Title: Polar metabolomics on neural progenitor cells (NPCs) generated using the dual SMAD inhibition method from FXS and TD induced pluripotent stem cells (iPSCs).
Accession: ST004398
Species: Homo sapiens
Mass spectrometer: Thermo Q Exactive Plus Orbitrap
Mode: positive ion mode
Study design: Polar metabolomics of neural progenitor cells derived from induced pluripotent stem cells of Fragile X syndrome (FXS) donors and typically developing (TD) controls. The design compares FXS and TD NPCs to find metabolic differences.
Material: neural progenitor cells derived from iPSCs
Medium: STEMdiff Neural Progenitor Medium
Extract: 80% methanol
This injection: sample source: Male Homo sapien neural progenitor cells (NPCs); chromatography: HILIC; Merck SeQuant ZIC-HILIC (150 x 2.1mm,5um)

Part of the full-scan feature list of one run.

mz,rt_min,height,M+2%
194.102,6.09,6.5e4,-
136.112,6.09,5.6e4,-
786.599,6.09,5.2e4,-
157.061,6.11,5.9e5,-
254.102,6.11,9.2e4,-
155.107,6.11,6.4e4,-
173.165,6.11,6.2e4,-
367.143,6.11,5.0e4,-
436.341,6.11,4.4e4,-
142.086,6.14,9.7e4,-
383.217,6.14,7.6e4,-
134.118,6.14,5.9e4,-
252.144,6.14,5.0e4,-
301.068,6.16,8.3e4,-
663.453,6.16,7.4e4,-
165.067,6.16,6.1e4,-
200.164,6.16,5.0e4,-
100.022,6.16,4.5e4,-
213.185,6.16,4.0e4,-
117.102,6.19,2.2e5,-
267.058,6.19,7.8e4,-
107.071,6.19,4.0e4,-
128.954,6.21,5.1e5,-
215.154,6.21,2.1e5,-
146.027,6.21,1.3e5,-
174.038,6.21,1.2e5,-
150.077,6.21,9.4e4,-
157.079,6.21,8.1e4,-
135.092,6.21,5.3e4,-
165.091,6.21,4.5e4,-
153.066,6.21,4.4e4,-
168.123,6.21,4.3e4,-
132.066,6.23,1.0e5,-
382.876,6.23,6.4e4,-
154.990,6.23,6.4e4,-
228.195,6.23,5.4e4,-
187.108,6.26,5.9e5,-
115.087,6.26,2.3e5,-
339.264,6.26,1.6e5,-
125.038,6.26,1.4e5,-
144.927,6.26,1.2e5,-
216.030,6.26,1.0e5,-
302.122,6.26,9.5e4,-
428.275,6.26,6.2e4,-
166.046,6.26,4.9e4,-
407.269,6.28,2.1e5,-
141.051,6.28,1.4e5,-
218.113,6.28,1.2e5,-
122.006,6.28,8.4e4,-
217.068,6.28,6.8e4,-
200.201,6.28,5.2e4,-
220.925,6.28,4.9e4,-
247.128,6.30,7.3e4,-
129.055,6.30,6.8e4,-
399.235,6.30,4.6e4,-
205.108,6.30,4.1e4,-
122.081,6.33,3.6e5,-
118.081,6.33,1.8e5,-
284.196,6.33,1.5e5,-
516.426,6.33,8.5e4,-
237.196,6.33,8.4e4,-
205.086,6.33,7.0e4,-
238.074,6.33,6.8e4,-
206.129,6.33,6.3e4,-
261.120,6.33,6.1e4,-
190.050,6.33,5.9e4,-
172.146,6.33,4.3e4,-
244.079,6.35,6.0e5,-
175.071,6.35,1.6e5,-
257.074,6.35,1.5e5,-
544.457,6.35,7.3e4,-
174.998,6.35,6.5e4,-
118.090,6.38,3.5e5,-
156.077,6.38,1.8e5,-
221.074,6.38,1.6e5,-
202.042,6.38,1.5e5,-
118.079,6.38,1.3e5,-
238.086,6.38,1.0e5,-
212.084,6.38,9.3e4,-
197.053,6.38,7.4e4,-
82.066,6.38,5.9e4,-
214.126,6.38,5.2e4,-
153.091,6.38,5.1e4,-
130.086,6.40,4.8e5,-
277.199,6.40,3.8e5,-
356.184,6.40,3.5e5,-
166.072,6.40,3.4e5,-
288.203,6.40,3.3e5,-
362.101,6.40,3.1e5,-
250.086,6.40,2.6e5,-
190.107,6.40,2.4e5,-
194.084,6.40,2.2e5,-
298.161,6.40,1.9e5,-
161.096,6.40,1.7e5,-
196.064,6.40,1.6e5,-
301.111,6.40,1.5e5,-
149.060,6.40,1.4e5,-
208.100,6.40,1.4e5,-
124.041,6.40,1.2e5,-
356.218,6.40,1.1e5,-
